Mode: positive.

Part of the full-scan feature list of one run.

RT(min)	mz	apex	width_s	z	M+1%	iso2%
14.82	490.441	6.2e1	12	-	-	-
14.82	366.321	5.3e1	2	-	-	-
14.82	538.534	4.5e1	6	-	-	-
14.82	401.288	3.7e1	10	-	-	-
14.83	462.407	4.7e1	3	-	-	-
14.83	616.472	4.4e1	12	-	-	-
14.84	482.476	6.0e1	3	-	-	-
14.84	468.387	5.5e1	7	-	-	-
14.84	550.532	5.1e1	7	-	-	-
14.85	572.458	6.6e1	4	-	-	-
14.85	532.482	5.1e1	6	-	-	-
14.86	536.523	5.1e1	5	-	-	-
14.86	421.359	3.9e1	6	-	-	-
14.87	466.438	1.0e2	37	-	-	-
14.87	628.517	5.0e1	4	-	-	-
14.87	144.987	4.2e1	5	-	-	-
14.87	439.395	3.7e1	12	-	-	-
14.87	442.442	4.0e1	13	-	-	-
14.87	488.421	4.0e1	3	-	-	-
14.88	584.491	5.3e1	6	-	-	-
14.88	493.451	5.1e1	8	-	-	-
14.88	697.299	4.1e1	3	-	-	-
14.88	495.476	4.0e1	8	-	-	-
14.88	394.355	4.0e1	6	-	-	-
14.89	434.360	3.8e1	3	-	-	-
14.90	658.522	8.4e1	11	-	-	-
14.90	456.457	5.4e1	11	-	-	-
14.90	475.415	5.3e1	16	-	-	-
14.90	151.954	3.8e1	12	-	-	-
14.91	604.585	4.0e1	8	-	-	-
14.91	477.434	3.8e1	3	-	-	-
14.92	270.281	1.3e2	14	1	26	-
14.92	440.366	9.9e1	11	-	-	-
14.92	520.490	6.1e1	15	-	-	-
14.92	522.509	5.2e1	8	-	-	-
14.92	671.274	4.7e1	4	-	-	-
14.92	422.375	4.2e1	8	-	-	-
14.93	464.429	7.0e1	16	-	-	-
14.93	424.380	6.9e1	8	-	-	-
14.93	540.450	6.3e1	8	-	-	-
14.93	639.290	5.4e1	15	-	-	-
14.93	453.421	5.1e1	19	-	-	-
14.93	142.992	5.0e1	8	-	-	-
14.93	443.345	4.5e1	7	-	-	-
14.93	703.549	4.4e1	16	-	-	-
14.93	508.492	6.4e1	9	-	-	-
14.93	335.277	5.4e1	7	-	-	-
14.93	510.503	5.3e1	11	-	-	-
14.93	552.549	5.2e1	10	-	-	-
14.93	536.513	5.1e1	14	-	-	-
14.93	165.993	4.6e1	8	-	-	-
14.93	505.459	4.3e1	9	-	-	-
14.94	241.888	6.0e1	26	-	-	-
14.94	284.293	5.7e1	7	-	-	-
14.94	158.969	5.6e1	12	-	-	-
14.94	566.562	5.0e1	13	-	-	-
14.94	313.913	4.6e1	8	-	-	-
14.94	574.537	4.3e1	6	-	-	-
14.94	419.343	3.9e1	14	-	-	-
14.95	526.438	1.1e2	17	-	-	-
14.96	614.492	1.1e2	33	-	-	-
14.96	530.471	5.5e1	8	-	-	-
14.96	590.569	4.7e1	9	-	-	-
14.96	491.444	4.4e1	13	-	-	-
14.96	527.435	4.2e1	5	-	-	-
14.97	512.415	6.5e1	4	-	-	-
14.97	697.290	5.7e1	5	1	52	-
14.97	475.418	4.9e1	4	-	-	-
14.97	538.541	4.7e1	6	-	-	-
14.97	560.521	4.4e1	7	-	-	-
14.98	520.495	7.1e1	8	-	-	-
14.98	503.445	3.9e1	7	-	-	-
14.98	438.397	8.8e1	21	-	-	-
14.98	440.362	6.8e1	3	-	-	-
14.98	608.614	4.4e1	14	-	-	-
14.98	634.632	4.1e1	6	-	-	-
14.98	672.541	4.0e1	12	-	-	-
14.99	528.420	1.1e2	6	-	-	-
14.99	532.493	5.7e1	8	-	-	-
15.00	144.985	7.3e1	8	-	-	-
15.00	659.515	4.1e1	3	-	-	-
15.00	602.575	3.9e1	3	-	-	-
15.00	156.996	3.8e1	3	-	-	-
15.01	572.459	8.0e1	7	-	-	-
15.01	529.439	7.1e1	10	-	-	-
15.01	510.502	5.9e1	4	-	-	-
15.01	618.604	4.4e1	10	-	-	-
15.02	436.396	4.4e1	4	-	-	-
15.02	638.279	4.3e1	15	-	-	-
15.02	284.287	4.2e1	3	-	-	-
15.03	542.448	7.4e1	13	-	-	-
15.03	512.428	7.0e1	11	-	-	-
15.03	243.885	6.1e1	8	-	-	-
15.03	380.333	5.9e1	9	-	-	-
15.03	422.372	5.4e1	5	-	-	-
15.04	452.415	1.1e2	26	-	-	-
15.04	538.528	5.4e1	4	-	-	-
15.04	568.573	5.1e1	6	-	-	-
15.04	484.487	5.1e1	4	-	-	-
15.04	498.404	7.0e1	8	-	-	-
15.04	465.413	5.5e1	10	-	-	-
15.04	746.562	5.1e1	3	-	-	-
15.04	635.269	5.0e1	3	-	-	-
15.04	540.554	4.9e1	4	-	-	-
15.04	313.907	4.6e1	6	-	-	-
15.04	549.532	3.9e1	10	-	-	-
15.05	336.326	8.5e1	9	-	-	-
15.05	335.282	7.1e1	12	-	-	-
15.05	594.596	5.6e1	11	-	-	-
15.05	549.522	4.4e1	4	-	-	-
15.06	532.494	8.1e1	4	-	-	-
15.06	366.322	6.3e1	4	-	-	-
15.06	584.500	5.4e1	6	-	-	-
15.06	488.415	5.2e1	5	-	-	-
15.06	644.261	4.5e1	3	-	-	-
15.06	602.577	4.1e1	5	-	-	-
15.07	354.337	1.0e2	11	-	-	-
15.07	637.277	7.9e1	4	-	-	-
15.07	671.272	6.2e1	4	-	-	-
15.07	540.448	5.8e1	7	-	-	-
15.07	291.259	4.5e1	6	-	-	-
15.07	443.334	4.1e1	3	-	-	-
15.07	462.407	3.9e1	8	-	-	-
15.07	412.387	3.8e1	4	-	-	-
15.08	492.459	1.2e2	21	-	-	-
15.08	482.474	9.1e1	3	-	-	-
15.08	454.439	7.3e1	5	-	-	-
15.08	241.886	7.1e1	7	-	-	-
15.08	636.266	6.3e1	11	-	-	-
15.08	578.571	5.9e1	8	-	-	-
15.08	590.564	5.7e1	11	-	-	-
15.08	628.496	4.9e1	4	-	-	-
15.08	618.593	4.6e1	3	-	-	-
15.08	648.646	4.5e1	10	-	-	-
15.08	498.500	4.4e1	9	-	-	-
15.08	394.349	4.3e1	16	-	-	-
15.08	300.898	4.1e1	5	-	-	-
15.09	482.404	9.0e1	5	-	-	-
15.09	424.367	8.1e1	5	-	-	-
15.09	679.199	7.4e1	4	-	-	-
15.09	556.460	7.4e1	4	-	-	-
15.09	675.200	5.5e1	8	-	-	-
15.09	670.276	5.1e1	11	-	-	-
15.09	451.402	4.7e1	11	-	-	-
15.09	566.567	7.4e1	12	-	-	-
15.09	552.545	6.2e1	3	-	-	-
15.09	655.278	5.0e1	4	-	-	-
15.10	537.523	4.6e1	3	-	-	-
15.10	435.370	4.3e1	12	-	-	-
15.10	183.967	3.9e1	6	-	-	-
15.11	410.360	8.4e1	4	-	-	-
15.11	241.889	7.9e1	9	-	-	-
15.11	572.441	7.7e1	5	-	-	-
15.11	426.405	4.5e1	3	-	-	-
15.11	245.885	4.1e1	5	-	-	-
15.12	478.442	9.3e1	35	-	-	-
15.12	619.266	8.3e1	11	-	-	-
15.12	479.440	6.2e1	17	-	-	-
15.12	544.492	5.9e1	9	-	-	-
15.12	578.562	5.8e1	5	-	-	-
15.12	592.585	5.6e1	15	-	-	-
15.12	462.398	5.3e1	6	-	-	-
15.13	653.273	1.0e2	9	1	59	-
15.13	498.412	7.2e1	7	-	-	-
15.13	604.582	5.7e1	9	-	-	-
15.13	676.202	5.5e1	10	-	-	-
15.13	401.292	5.5e1	3	-	-	-
15.13	419.336	4.6e1	4	-	-	-
15.13	624.881	4.1e1	4	-	-	-
15.13	526.538	4.1e1	5	-	-	-
15.13	612.514	3.8e1	5	-	-	-
15.14	506.475	1.2e2	21	-	-	-
15.14	526.447	1.1e2	3	-	-	-
15.14	637.270	8.9e1	10	1	53	-
15.14	564.554	7.8e1	21	1	44	-
15.14	635.257	4.8e1	9	-	-	-
15.15	410.356	1.1e2	27	-	-	-
15.15	1240.547	9.8e1	8	-	-	-
15.15	702.545	9.3e1	27	-	-	-
15.15	687.279	5.9e1	11	-	-	-
15.15	445.330	5.7e1	5	-	-	-
15.15	519.466	5.5e1	3	-	-	-
15.15	149.955	5.3e1	21	-	-	-
15.15	149.027	4.9e1	16	-	-	-
15.15	615.490	4.6e1	9	-	-	-
15.15	635.268	4.3e1	4	-	-	-
15.15	423.348	6.0e1	5	-	-	-
15.15	671.281	5.9e1	10	-	-	-
15.15	557.462	4.4e1	7	-	-	-
15.15	510.404	4.2e1	6	-	-	-
15.16	484.392	1.3e2	37	1	52	22
15.16	643.263	1.1e2	10	-	-	-
15.16	335.286	6.4e1	6	-	-	-
15.16	540.458	5.8e1	8	-	-	-
15.16	644.275	5.0e1	6	-	-	-
15.16	517.456	4.4e1	13	-	-	-
15.16	499.404	4.3e1	8	-	-	-
15.16	659.237	4.3e1	3	-	-	-
15.16	484.504	4.1e1	7	-	-	-
15.16	434.373	3.9e1	3	-	-	-
15.16	545.494	3.9e1	7	-	-	-
15.17	493.457	6.3e1	16	-	-	-
15.17	716.564	5.4e1	18	-	-	-
15.17	451.393	4.9e1	3	-	-	-
15.17	582.600	4.7e1	3	-	-	-
15.17	300.900	4.3e1	5	-	-	-
15.18	542.459	8.8e1	4	-	-	-
15.18	241.887	8.4e1	30	-	-	-
15.18	154.987	7.4e1	9	-	-	-
15.18	524.515	6.9e1	3	-	-	-
15.18	487.385	5.6e1	12	-	-	-
15.18	453.424	5.2e1	3	-	-	-
15.18	716.549	5.1e1	8	-	-	-
15.18	804.617	4.8e1	13	-	-	-
15.18	541.442	4.4e1	4	-	-	-
15.18	501.409	4.2e1	4	-	-	-
15.18	354.933	3.8e1	4	-	-	-
15.19	454.445	7.8e1	6	-	-	-
15.19	592.581	7.5e1	4	-	-	-
15.19	165.995	6.7e1	9	-	-	-
15.19	594.600	6.5e1	6	-	-	-
15.19	366.327	5.9e1	8	-	-	-
15.19	408.368	5.4e1	6	-	-	-
15.20	113.967	1.2e2	54	-	-	-
15.20	308.297	1.2e2	12	1	29	-
15.20	468.457	1.0e2	7	-	-	-
15.20	620.619	7.3e1	9	-	-	-
15.20	523.500	6.1e1	3	-	-	-
15.20	291.264	5.9e1	4	-	-	-
15.20	790.594	5.6e1	22	-	-	-
15.20	163.994	5.3e1	39	-	-	-
15.20	379.310	5.0e1	15	-	-	-
15.20	616.590	4.4e1	9	-	-	-
15.20	341.927	4.4e1	7	-	-	-
15.20	153.959	4.3e1	3	-	-	-
15.20	547.500	4.2e1	3	-	-	-
15.20	111.280	4.2e1	25	-	-	-
15.20	270.280	4.1e1	8	-	-	-
15.20	686.552	3.8e1	9	-	-	-
15.20	504.458	1.0e2	37	-	-	-
15.20	746.574	6.9e1	32	-	-	-
15.20	313.910	6.1e1	13	-	-	-
15.20	500.423	5.2e1	2	-	-	-
15.20	513.421	4.9e1	5	-	-	-
15.20	579.576	4.2e1	4	-	-	-
15.20	455.440	4.1e1	4	-	-	-
15.21	570.467	1.3e2	43	-	-	-
15.21	556.457	9.1e1	7	-	-	-
15.21	608.617	7.2e1	14	-	-	-
15.21	697.294	5.3e1	7	-	-	-
15.21	463.407	5.2e1	10	-	-	-
15.21	554.450	5.1e1	5	-	-	-
15.21	140.962	4.8e1	18	-	-	-
15.21	515.431	4.7e1	6	-	-	-
15.21	411.354	4.3e1	8	-	-	-
15.22	156.994	5.1e1	24	-	-	-
15.22	394.342	4.8e1	6	-	-	-
15.22	447.365	4.1e1	14	-	-	-
15.22	383.224	3.9e1	2	-	-	-
15.22	159.973	3.7e1	10	-	-	-
15.23	436.389	5.7e1	21	-	-	-
15.23	502.438	5.6e1	5	-	-	-
15.23	650.658	4.5e1	4	-	-	-
15.24	566.563	8.8e1	5	-	-	-
15.24	526.537	5.6e1	2	-	-	-
15.24	551.537	4.9e1	4	-	-	-
15.24	449.382	4.2e1	5	-	-	-
15.24	703.550	4.1e1	9	-	-	-
15.24	630.496	4.1e1	6	-	-	-
15.25	410.358	1.0e2	10	-	-	-
15.25	452.418	9.1e1	4	-	-	-
15.25	516.450	5.9e1	5	-	-	-
15.25	341.923	5.4e1	6	-	-	-
15.25	488.425	4.9e1	6	-	-	-
15.25	531.479	3.9e1	4	-	-	-
15.26	492.457	1.2e2	45	-	-	-
15.26	529.432	8.0e1	5	-	-	-
15.26	498.503	7.2e1	13	-	-	-
15.26	482.399	6.8e1	5	-	-	-
15.26	145.958	6.8e1	23	-	-	-
15.26	497.483	6.3e1	7	-	-	-
15.26	408.363	5.5e1	3	-	-	-
15.26	421.349	4.6e1	16	-	-	-
15.26	614.498	1.3e2	13	-	-	-
15.26	542.449	9.7e1	17	1	48	-
15.26	115.968	8.7e1	39	-	-	-
15.26	493.460	7.7e1	6	-	-	-
15.26	142.994	7.7e1	37	-	-	-
15.26	158.969	7.0e1	12	-	-	-
15.26	618.602	6.7e1	10	-	-	-
15.26	456.456	6.5e1	5	-	-	-
15.26	461.385	4.5e1	9	-	-	-
15.26	174.963	4.3e1	26	-	-	-
15.26	662.667	4.2e1	2	-	-	-
15.26	137.969	4.0e1	11	-	-	-
15.27	658.522	9.6e1	15	-	-	-
15.27	554.575	6.8e1	12	-	-	-
15.27	165.992	6.7e1	6	-	-	-
15.27	494.816	5.9e1	17	-	-	-
15.27	366.323	5.7e1	5	-	-	-
15.27	491.443	5.3e1	15	-	-	-
15.27	485.382	5.0e1	7	-	-	-
15.27	117.964	3.9e1	29	-	-	-
15.28	113.018	1.3e2	42	-	-	-
15.28	112.520	1.3e2	43	-	-	-
15.28	438.393	9.4e1	13	-	-	-
15.28	243.889	8.9e1	44	-	-	-
15.28	145.961	8.5e1	9	-	-	-
15.28	484.493	6.5e1	7	-	-	-
15.28	604.587	6.5e1	6	-	-	-
15.28	535.501	6.3e1	5	-	-	-
15.28	245.880	5.3e1	7	-	-	-
15.28	437.379	4.8e1	6	-	-	-
15.28	435.375	4.5e1	3	-	-	-
15.28	111.328	3.9e1	24	-	-	-
15.29	592.579	8.2e1	4	-	-	-
15.29	396.336	7.2e1	7	-	-	-
15.29	519.467	6.0e1	7	-	-	-
15.29	154.995	5.7e1	3	-	-	-
15.29	540.559	5.7e1	15	-	-	-
15.29	551.533	4.7e1	5	-	-	-
15.29	577.550	4.6e1	9	-	-	-
15.30	492.454	1.0e2	5	-	-	-
15.30	571.477	6.8e1	10	-	-	-
15.30	549.522	6.7e1	8	-	-	-
15.30	554.179	6.5e1	3	-	-	-
15.30	456.463	5.2e1	2	-	-	-
15.30	561.520	4.6e1	7	-	-	-
15.30	514.439	3.9e1	7	-	-	-
15.31	495.474	7.8e1	24	-	-	-
15.31	341.931	5.4e1	8	-	-	-
15.31	557.468	5.2e1	7	-	-	-
15.31	110.521	3.8e1	37	-	-	-
15.31	537.161	3.8e1	3	-	-	-
15.31	519.138	3.7e1	7	-	-	-
15.31	600.506	1.0e2	4	-	-	-
15.31	671.302	9.6e1	9	-	-	-
15.31	558.503	7.6e1	10	-	-	-
15.31	372.104	7.3e1	6	-	-	-
15.31	537.525	6.0e1	7	-	-	-
15.31	313.913	5.4e1	8	-	-	-
15.31	790.609	5.2e1	12	1	74	-
15.31	531.480	4.7e1	4	-	-	-
15.31	621.620	4.5e1	10	-	-	-
15.31	394.355	4.4e1	6	-	-	-
15.31	391.294	4.2e1	6	-	-	-
15.31	641.302	4.0e1	9	-	-	-
15.32	554.185	8.1e1	5	-	-	-
15.32	568.577	6.8e1	10	-	-	-
15.32	516.460	6.7e1	28	-	-	-
15.32	634.632	6.2e1	5	-	-	-
15.32	467.436	5.6e1	13	-	-	-
15.32	373.105	5.2e1	7	-	-	-
15.32	525.527	4.8e1	6	-	-	-
15.32	579.567	4.7e1	10	-	-	-
15.32	499.400	3.9e1	3	-	-	-
15.33	572.445	7.6e1	8	-	-	-
15.33	498.510	7.1e1	7	-	-	-
15.33	620.265	6.6e1	5	-	-	-
15.33	481.459	6.4e1	6	-	-	-
15.33	372.109	6.0e1	8	-	-	-
15.33	648.651	5.8e1	5	-	-	-
15.33	300.902	5.5e1	9	-	-	-
15.33	559.495	5.2e1	9	-	-	-
15.33	270.279	5.0e1	7	-	-	-
15.33	443.346	4.8e1	4	-	-	-
15.33	790.594	4.7e1	6	-	-	-
15.33	411.365	4.5e1	5	-	-	-
15.33	760.598	3.8e1	4	-	-	-
15.34	552.551	9.5e1	14	-	-	-
15.34	498.404	7.5e1	10	-	-	-
15.34	154.992	6.8e1	8	-	-	-
15.34	476.421	6.5e1	8	-	-	-
15.34	547.511	5.6e1	9	-	-	-
15.34	630.615	4.9e1	9	-	-	-
15.34	433.355	3.9e1	17	-	-	-
15.34	556.180	3.8e1	5	-	-	-
15.35	554.564	7.3e1	8	-	-	-
15.35	616.474	6.8e1	12	-	-	-
15.35	607.607	5.2e1	15	-	-	-
15.35	629.516	4.8e1	7	-	-	-
15.36	483.467	8.3e1	8	-	-	-
15.36	615.506	7.8e1	5	-	-	-
15.36	590.563	7.7e1	17	-	-	-
15.36	284.914	7.1e1	37	-	-	-
15.36	595.300	5.7e1	9	-	-	-
15.36	646.624	5.5e1	12	1	60	-
15.36	409.359	4.4e1	14	-	-	-
15.36	377.331	3.8e1	5	-	-	-
15.37	576.551	9.5e1	21	-	-	-
15.37	516.454	7.3e1	2	-	-	-
15.37	146.985	6.8e1	28	-	-	-
15.37	469.459	6.4e1	3	-	-	-
15.37	582.592	5.9e1	7	-	-	-
15.37	659.529	4.7e1	5	-	-	-
15.37	141.987	1.2e2	9	-	-	-
15.37	410.352	9.6e1	2	-	-	-
15.37	464.420	8.3e1	28	-	-	-
15.37	469.451	7.2e1	11	-	-	-
15.37	632.621	7.0e1	10	-	-	-
